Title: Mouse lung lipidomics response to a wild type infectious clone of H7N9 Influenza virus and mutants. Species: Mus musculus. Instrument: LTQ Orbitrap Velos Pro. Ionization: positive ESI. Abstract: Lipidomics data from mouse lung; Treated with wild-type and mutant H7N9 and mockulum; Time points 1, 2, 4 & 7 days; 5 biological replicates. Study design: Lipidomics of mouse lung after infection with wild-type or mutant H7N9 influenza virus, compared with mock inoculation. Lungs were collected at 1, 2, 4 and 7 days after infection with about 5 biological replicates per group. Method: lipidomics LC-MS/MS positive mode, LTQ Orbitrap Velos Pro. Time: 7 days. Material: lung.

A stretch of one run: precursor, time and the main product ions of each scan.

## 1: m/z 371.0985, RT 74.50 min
(195.0348, 9999), (285.0081, 2868), (116.9675, 2278), (355.0679, 1509), (268.9485, 791), (310.9950, 680), (329.0054, 451), (266.9973, 417)

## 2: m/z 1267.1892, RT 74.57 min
(1250.2758, 9999), (1249.5701, 5852), (1207.3741, 1960), (1064.8795, 1771), (1248.5245, 1614), (603.7361, 1429), (1232.1743, 1255), (1205.9497, 1230),
(1222.4937, 1117), (1015.6608, 971), (920.9724, 970), (1168.4125, 922), (533.5386, 871), (1193.5634, 785), (751.5426, 779), (776.6298, 717),
(722.7902, 688), (1023.1206, 683)

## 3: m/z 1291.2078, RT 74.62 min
(1274.2319, 9999), (1232.2053, 1910), (1256.2568, 1870), (536.1272, 786), (1216.4872, 779), (1250.1273, 768), (1275.5786, 733), (751.8622, 720),
(1067.8777, 719), (1258.6183, 701), (1009.8170, 685), (1235.4827, 685), (1251.0756, 665), (945.6974, 631), (1160.3141, 588), (1049.0206, 583),
(1203.9287, 582), (1038.2839, 582)

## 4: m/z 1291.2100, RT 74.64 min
(1273.2405, 9999), (1231.3904, 2033), (1202.3578, 1003), (1247.5636, 933), (1228.4041, 824), (1233.3583, 753), (1264.0829, 739), (1282.0013, 687),
(871.0742, 678), (1274.5928, 651), (1255.3606, 555), (486.5174, 543), (1259.3319, 539), (1189.2792, 525), (594.5507, 491), (911.7119, 480),
(1218.5004, 472), (1213.2310, 446)

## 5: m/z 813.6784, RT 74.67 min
(184.0372, 9999), (795.8391, 3840), (628.6436, 1072), (794.9642, 554)

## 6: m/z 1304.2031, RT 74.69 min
(1287.4943, 9999), (1286.3862, 2018), (1288.3899, 1325), (1259.5807, 712), (1245.4407, 683), (1048.7230, 651), (1246.4891, 629), (1242.4016, 542),
(1247.8192, 526), (1231.2542, 501), (1184.2927, 490), (1151.3074, 481), (820.8793, 473), (1066.2323, 468), (1113.6326, 451), (1102.1339, 401)

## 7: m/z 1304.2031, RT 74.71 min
(1286.5078, 9999), (1285.6113, 2425), (1216.5072, 919), (1215.3696, 852), (1244.6067, 790), (1250.6166, 729), (1272.5504, 649), (1268.3486, 636),
(1287.7615, 623), (1057.5686, 552), (1260.7799, 521), (817.6978, 500), (1120.1334, 429), (761.0039, 416)

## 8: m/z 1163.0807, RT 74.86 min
(861.8503, 9999), (889.8813, 9379)

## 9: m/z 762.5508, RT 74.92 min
(663.4346, 9999), (183.9760, 4091), (744.6594, 1202), (607.4058, 798), (745.7446, 661)

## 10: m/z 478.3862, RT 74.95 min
(433.3712, 9999), (461.1896, 3469), (460.3179, 2300), (371.1768, 650), (432.4383, 437)

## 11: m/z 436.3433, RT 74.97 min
(391.2592, 9999), (100.0703, 5322), (418.3235, 1786), (419.2786, 712), (417.3757, 538)

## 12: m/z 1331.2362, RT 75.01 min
(1314.3867, 9999), (1313.5187, 3912), (1271.5846, 1296), (687.7919, 1112), (1218.3352, 937), (463.5688, 919), (1296.3821, 901), (761.8922, 864),
(367.3693, 699), (954.1549, 696), (465.5380, 691), (531.6730, 683), (533.8688, 682), (1146.1577, 677), (679.8604, 657), (1269.4417, 657),
(1158.0386, 619), (1022.2418, 618)

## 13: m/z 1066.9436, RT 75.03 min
(1050.0389, 9999), (1049.2758, 4512), (793.8323, 4028), (1048.4238, 3458), (603.5807, 979), (537.4956, 752), (1009.1074, 683), (401.3621, 603),
(925.9856, 583), (1031.5900, 579), (1009.7831, 556), (1030.5427, 498), (1007.0601, 482)

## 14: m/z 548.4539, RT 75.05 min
(530.5059, 9999), (531.4218, 2907), (449.4479, 2881), (448.3822, 1456), (418.2917, 1424), (488.4618, 1246), (475.5289, 1015), (529.5560, 933),
(513.3521, 929), (485.3888, 867), (490.4796, 862), (503.4741, 858), (305.1811, 792), (502.5928, 785), (431.0872, 637), (474.7379, 578),
(417.2843, 503), (540.3259, 503)

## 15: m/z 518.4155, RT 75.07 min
(501.4304, 9999), (502.2986, 2834), (500.4882, 1576), (461.5291, 1359), (483.4629, 1266), (459.4381, 958), (474.3776, 811), (460.8368, 643),
(253.1841, 638), (484.2518, 626), (420.4009, 606), (503.1334, 582), (425.2251, 535), (371.2283, 528), (387.3178, 520), (389.4303, 506),
(431.4681, 502), (456.3672, 498)

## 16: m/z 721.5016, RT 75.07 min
(184.0720, 9999), (185.0755, 1333)

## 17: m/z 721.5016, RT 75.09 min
(703.6720, 9999), (661.4928, 7353), (183.9930, 4362), (704.6940, 3329), (702.7949, 2282), (665.5875, 1907), (663.4451, 1503), (685.8083, 1074),
(493.4163, 1060), (603.6665, 1022), (675.7034, 1011), (686.8286, 1002), (473.5295, 979), (578.6930, 911), (676.8239, 906), (185.0962, 888),
(633.7094, 849), (605.4642, 847)

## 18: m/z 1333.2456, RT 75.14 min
(1316.3512, 9999), (1315.5548, 1250), (1097.9663, 782), (804.8533, 620), (955.0410, 525), (1091.5055, 524), (696.9834, 496), (886.9607, 492),
(1160.1973, 467), (1314.4725, 466), (837.8064, 406), (1174.1495, 404), (639.7468, 403), (861.0442, 401), (709.9236, 400)

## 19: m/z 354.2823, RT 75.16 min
(103.0599, 9999), (175.0655, 6635), (337.2740, 3095)

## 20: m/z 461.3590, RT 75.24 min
(149.0223, 9999), (100.1118, 1191), (387.1688, 438)

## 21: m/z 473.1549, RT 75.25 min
(195.0347, 9999), (237.0815, 3833), (116.9673, 2247), (417.2173, 519), (103.0749, 441)

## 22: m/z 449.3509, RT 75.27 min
(291.1823, 9999), (290.1955, 9765), (431.4097, 8612), (141.0915, 8110), (142.1102, 6122), (289.2220, 3984), (309.2216, 3120), (85.0818, 2824),
(308.2016, 2815), (433.1519, 2663), (99.1311, 2394), (143.1288, 2012), (391.2633, 1207), (389.3703, 1080), (432.3594, 1075), (413.5085, 935),
(149.0847, 751), (307.3430, 730)

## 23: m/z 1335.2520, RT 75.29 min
(1318.5123, 9999), (1317.5546, 9363), (1235.5573, 2375), (1316.5829, 2228), (1275.4744, 2080), (1290.4476, 1313), (970.2667, 1284), (740.5465, 1152),
(1292.5376, 957), (603.7025, 920), (788.7275, 914), (1277.8517, 821), (1300.7516, 811), (1299.3298, 786), (1161.6312, 773), (754.7070, 766),
(374.3569, 736), (1245.6659, 681)

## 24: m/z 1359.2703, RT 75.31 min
(1341.5175, 9999), (1329.9263, 1554), (1315.2977, 1439), (1172.8149, 1337), (1202.4692, 1201), (1299.5483, 1110), (1203.4423, 1087), (913.2101, 1071),
(1286.3015, 965), (1297.4589, 964), (1105.6310, 837), (1314.6654, 775), (1055.0273, 702), (1149.7842, 690), (1117.1658, 629), (1030.1460, 622),
(1301.3002, 581), (1269.6317, 546)

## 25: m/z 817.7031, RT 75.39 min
(184.0151, 9999), (799.7853, 3305), (184.9577, 1150), (798.8589, 713), (800.7321, 480), (185.9807, 468)

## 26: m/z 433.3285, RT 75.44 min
(275.1244, 9999), (289.1693, 8764), (141.0752, 6620), (127.0798, 5727), (320.9527, 3874), (293.1698, 2837), (85.1145, 2829), (307.2490, 2539),
(322.9110, 2416), (148.9523, 2207), (415.3753, 2029), (99.0741, 1457), (318.9716, 573), (416.3181, 558), (345.0737, 470)

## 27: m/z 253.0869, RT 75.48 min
(210.9865, 9999), (235.1607, 5190), (193.0008, 1461), (195.0028, 1360), (217.1696, 978), (168.9279, 773), (207.1243, 653), (151.0669, 605),
(197.1772, 552), (123.0693, 479), (225.0429, 432)

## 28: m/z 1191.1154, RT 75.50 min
(889.9429, 9999), (917.9668, 3474), (1173.4607, 426)

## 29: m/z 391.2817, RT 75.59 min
(279.0875, 9999), (148.9402, 9306), (113.0634, 3330), (166.9789, 1964), (260.9908, 1811), (71.1024, 1107), (373.3089, 1019)

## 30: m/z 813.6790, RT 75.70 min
(183.9934, 9999), (795.6694, 3772), (628.6720, 1296)

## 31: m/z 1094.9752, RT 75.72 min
(1078.0747, 9999), (1077.2615, 4831), (821.7827, 2347), (793.7692, 2221), (537.4505, 1992), (1076.2250, 1367), (927.9562, 1215), (603.7424, 821),
(631.5568, 467), (1079.0106, 441), (405.4600, 432), (643.6237, 403)

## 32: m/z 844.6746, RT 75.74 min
(184.0036, 9999), (826.7673, 2734), (827.8745, 753)

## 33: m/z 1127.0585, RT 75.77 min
(827.8760, 9999), (603.5784, 5195), (1110.1460, 2873), (829.9862, 1190), (825.8629, 931), (853.9191, 567), (575.5083, 504), (1109.1954, 421)

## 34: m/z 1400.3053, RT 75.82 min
(1383.5345, 9999), (1382.5873, 4432), (885.9597, 1597), (887.1244, 1492), (587.5811, 1225), (1191.5251, 1175), (1148.0778, 1129), (817.6764, 1038),
(1286.5011, 1029), (1342.9081, 921), (804.9410, 805), (619.7371, 748), (313.3091, 746), (1159.0491, 720), (901.0099, 636), (1118.2496, 626),
(826.3828, 622), (1043.1199, 542)

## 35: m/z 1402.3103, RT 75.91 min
(1385.7224, 9999), (1384.5680, 9221), (1340.6016, 5650), (1248.5332, 2527), (1383.9585, 2082), (795.7437, 1866), (1044.0233, 1748), (835.5708, 1729),
(1344.6584, 1714), (1374.8176, 1678), (1300.5059, 1660), (1150.6068, 1607), (679.3367, 1467), (988.2130, 1450), (424.9148, 1410), (708.8907, 1257),
(1285.3097, 1243), (531.6749, 1223)

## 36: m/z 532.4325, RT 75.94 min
(515.3505, 9999), (514.3669, 5893), (433.3442, 4631), (487.4152, 1271), (472.3825, 1100), (497.4052, 878), (474.3314, 775), (496.4211, 652),
(475.4467, 635), (469.3468, 576), (402.4315, 554), (451.3971, 455), (321.1847, 434), (523.3146, 405)

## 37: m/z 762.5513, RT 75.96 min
(663.5123, 9999), (184.0234, 4140), (744.7716, 1195), (607.4664, 1020), (745.8175, 524), (664.1415, 483)

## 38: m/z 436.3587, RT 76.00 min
(391.2747, 9999), (100.0807, 5781), (418.3378, 1543), (419.3132, 939)

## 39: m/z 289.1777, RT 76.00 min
(172.9704, 9999), (174.9135, 7475), (106.0858, 6313), (228.2024, 2859), (229.0327, 2357), (116.9085, 1826), (107.0891, 1636), (144.9395, 1241),
(227.1995, 1194), (271.2044, 904), (190.9812, 720), (271.1653, 623), (177.0667, 536), (124.9992, 534), (98.9835, 439), (109.1007, 431),
(271.2411, 421), (132.9032, 402)

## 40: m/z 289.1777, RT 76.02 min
(271.0837, 9999), (229.0326, 5917), (106.0505, 4604), (272.1713, 2893), (107.1162, 2018), (228.1706, 1492), (230.0814, 1340), (233.2690, 908),
(231.1052, 898), (195.1151, 879), (243.2728, 813), (247.1864, 704), (201.2582, 682), (261.1559, 658), (189.0970, 653), (253.2133, 628),
(176.0923, 465), (165.0922, 458)

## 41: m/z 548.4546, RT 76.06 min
(530.4745, 9999), (531.4340, 4926), (449.4076, 4428), (488.3381, 1684), (490.4006, 1404), (503.4500, 1373), (306.1407, 1312), (418.3806, 1268),
(475.4789, 1233), (305.2101, 1128), (512.4540, 1102), (513.3772, 995), (417.3183, 920), (485.4425, 679), (520.6385, 607), (447.4652, 591),
(502.3435, 552), (491.4713, 521)

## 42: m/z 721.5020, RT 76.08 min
(703.6976, 9999), (183.9987, 5600), (661.5090, 4890), (702.9470, 2863), (686.6542, 2093), (704.6812, 1821), (647.5228, 1648), (645.5966, 1606),
(663.4517, 1431), (591.4803, 1286), (664.5233, 1251), (676.8380, 946), (665.5671, 912), (605.6478, 885), (537.4468, 878), (604.6654, 821),
(689.5850, 704), (633.5812, 690)

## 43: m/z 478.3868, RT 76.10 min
(433.3331, 9999), (461.2623, 2595), (460.5043, 2439), (371.1245, 718)

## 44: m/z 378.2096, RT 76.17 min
(360.3086, 9999), (361.2139, 5688), (359.2582, 3152), (100.1320, 2234), (318.2606, 2231), (315.2421, 1811), (195.0888, 1767), (99.0939, 1710),
(343.2325, 1692), (123.0209, 1432), (97.0158, 1416), (248.1575, 1371), (342.2916, 1173), (111.0889, 1156), (320.2782, 1087), (333.2449, 1062),
(113.1002, 850), (321.3081, 732)

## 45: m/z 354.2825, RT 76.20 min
(103.0770, 9999), (175.1007, 7045), (337.2598, 3069), (336.4113, 712), (267.0209, 406)

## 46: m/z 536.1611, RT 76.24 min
(299.0602, 9999), (281.0496, 7758), (149.0440, 5668), (415.0344, 4775), (344.9745, 2289), (359.0264, 1437), (100.1117, 1398), (167.0543, 1246),
(341.0160, 1197), (221.0827, 1170), (223.0623, 1050), (239.0930, 670), (326.9637, 558), (476.8681, 490), (417.8539, 427), (147.0648, 408),
(225.0417, 407)

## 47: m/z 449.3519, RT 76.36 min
(291.1385, 9999), (290.1537, 9984), (431.3944, 8554), (141.0871, 8149), (142.1083, 6874), (289.1624, 4575), (309.1842, 3647), (308.2336, 3015),
(85.0800, 2859), (99.0772, 2069), (433.1150, 1970), (432.4780, 1478), (143.1295, 1366), (391.3422, 1257), (389.2934, 1200), (413.4011, 908),
(307.3216, 831), (149.0482, 760)

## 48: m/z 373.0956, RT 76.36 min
(287.0048, 9999), (357.0652, 4978), (285.0074, 1932), (286.0082, 1893), (268.9945, 1714), (196.0377, 824), (197.0402, 808), (195.0345, 803),
(301.0565, 693), (100.1111, 643), (283.0469, 539), (187.0960, 512), (95.0853, 457), (149.0440, 433), (283.2628, 426), (116.9677, 422),
(106.0862, 419)

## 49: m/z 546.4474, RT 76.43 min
(447.3289, 9999), (529.4301, 1738), (528.5271, 1055)

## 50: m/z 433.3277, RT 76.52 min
(275.0570, 9999), (289.1569, 9735), (141.0444, 7201), (127.0708, 5742), (320.9184, 4272), (293.1566, 3112), (322.9421, 3095), (85.1128, 3015),
(307.1562, 2176), (415.3479, 1922), (148.9632, 1792), (99.1276, 1413), (416.3662, 681), (318.9099, 662)

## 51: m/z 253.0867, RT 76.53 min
(168.9830, 9999), (108.9260, 6752), (132.9622, 2174), (211.0296, 1638), (126.9365, 1428), (116.9674, 810), (195.0349, 764), (100.1117, 746),
(150.9728, 582), (109.1007, 411)

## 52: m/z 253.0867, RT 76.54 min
(210.9555, 9999), (235.1309, 4990), (195.0907, 1957), (192.9962, 1614), (217.1360, 1103), (169.0301, 746), (207.1454, 568), (151.1471, 406)

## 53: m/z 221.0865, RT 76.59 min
(118.9830, 9999), (221.0862, 6884), (161.0296, 4882), (179.0401, 1905), (104.9674, 1286), (116.9674, 882), (132.9985, 606), (102.9518, 490)

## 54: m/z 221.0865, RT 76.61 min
(203.1380, 9999), (161.0333, 3547), (179.1112, 1982), (163.0554, 1935), (175.1295, 1368), (193.1051, 1330), (123.1268, 1203), (125.1076, 1052),
(203.9812, 854), (165.1662, 842), (137.1088, 827), (161.9186, 623), (149.1175, 552), (133.0787, 430), (164.0999, 400)

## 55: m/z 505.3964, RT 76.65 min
(487.5693, 9999), (447.2156, 1963), (460.5152, 1700), (445.4542, 1544), (488.4424, 1321), (401.3012, 1316), (497.0860, 1299), (469.4950, 1205),
(448.3408, 1122), (283.1226, 1012), (459.9125, 667), (175.1559, 660), (462.3679, 646), (307.3428, 643), (451.3347, 623), (411.4341, 574),
(463.5261, 514), (434.4668, 509)

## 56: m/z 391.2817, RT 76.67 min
(279.1102, 9999), (148.9608, 9662), (113.0941, 3684), (261.0186, 2195), (166.9942, 2189), (373.2890, 1521), (71.0730, 1211)

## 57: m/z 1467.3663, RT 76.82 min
(1450.3361, 9999), (1449.5012, 4780), (1403.6382, 3198), (1176.1729, 3101), (681.7695, 2854), (1426.8568, 2498), (1187.2479, 1592), (795.7991, 1406),
(1344.2190, 1281), (1043.8186, 1239), (529.6756, 1188), (1155.4525, 1178), (563.7701, 944), (1439.4854, 943), (1217.0768, 883), (327.3770, 651)

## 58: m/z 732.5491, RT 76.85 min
(183.9896, 9999), (715.6469, 1326), (714.7354, 1316), (714.0977, 500)

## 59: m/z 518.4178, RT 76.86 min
(500.3937, 9999), (419.2964, 8152), (501.4252, 6167), (473.3793, 3364), (499.4841, 2514), (460.4169, 2223), (455.2834, 1703), (472.2084, 1580),
(483.4539, 1503), (482.6962, 1058), (123.1288, 1045), (461.3899, 973), (475.7870, 883), (388.3654, 852), (327.2702, 829), (458.3342, 779),
(474.3901, 761), (255.1280, 704)

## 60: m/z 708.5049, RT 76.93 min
(495.2628, 9999), (551.3244, 4987), (439.2007, 1940), (184.0720, 1719), (607.3867, 953), (100.1117, 543), (185.0758, 438)
